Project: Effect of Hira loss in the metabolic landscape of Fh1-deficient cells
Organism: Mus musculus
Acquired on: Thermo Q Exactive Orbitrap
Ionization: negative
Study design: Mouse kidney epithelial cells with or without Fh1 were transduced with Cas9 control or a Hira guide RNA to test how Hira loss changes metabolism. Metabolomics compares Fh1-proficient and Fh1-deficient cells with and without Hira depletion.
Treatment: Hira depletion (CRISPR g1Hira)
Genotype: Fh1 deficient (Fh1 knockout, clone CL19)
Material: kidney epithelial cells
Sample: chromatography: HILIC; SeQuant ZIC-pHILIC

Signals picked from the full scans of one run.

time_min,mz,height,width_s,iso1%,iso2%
5.58,130.088,1.0e6,12,-,-
5.58,206.067,1.5e5,39,-,-
5.60,313.932,2.0e5,34,-,-
5.60,296.074,1.1e5,15,-,-
5.60,125.900,9.0e4,8,-,-
5.62,343.064,5.6e5,70,-,-
5.62,154.948,4.0e5,69,-,-
5.62,232.925,3.7e5,34,-,-
5.62,290.038,3.2e5,22,-,-
5.62,208.935,1.9e5,24,-,-
5.62,174.955,1.5e5,58,-,-
5.62,250.037,1.3e5,92,-,-
5.62,327.160,1.1e5,21,-,-
5.62,176.844,7.6e4,57,-,-
5.64,235.954,4.3e5,54,-,-
5.64,116.068,9.6e4,9,-,-
5.64,292.017,8.4e4,46,-,-
5.66,298.088,1.5e5,15,-,-
5.66,219.165,9.9e4,85,-,-
5.66,255.088,8.2e4,37,-,-
5.68,147.030,2.8e5,181,-,-
5.68,173.958,2.3e5,62,-,-
5.68,312.973,1.5e5,85,-,-
5.68,167.054,8.5e4,14,-,-
5.68,299.114,7.6e4,24,-,-
5.69,206.047,2.9e5,145,-,-
5.69,123.116,2.5e5,20,-,-
5.69,175.073,1.5e5,47,-,-
5.69,184.109,9.2e4,149,-,-
5.71,74.991,1.6e5,161,-,-
5.71,125.900,1.1e5,10,-,-
5.71,105.019,1.1e5,44,-,-
5.73,80.917,3.4e5,84,-,-
5.73,144.030,1.8e5,30,-,-
5.73,126.020,9.0e4,44,-,-
5.73,219.185,8.3e4,51,-,-
5.83,167.054,8.3e4,11,-,-
5.85,242.081,1.1e5,26,-,-
5.87,321.167,1.5e5,16,-,-
5.89,125.900,1.1e5,14,-,-
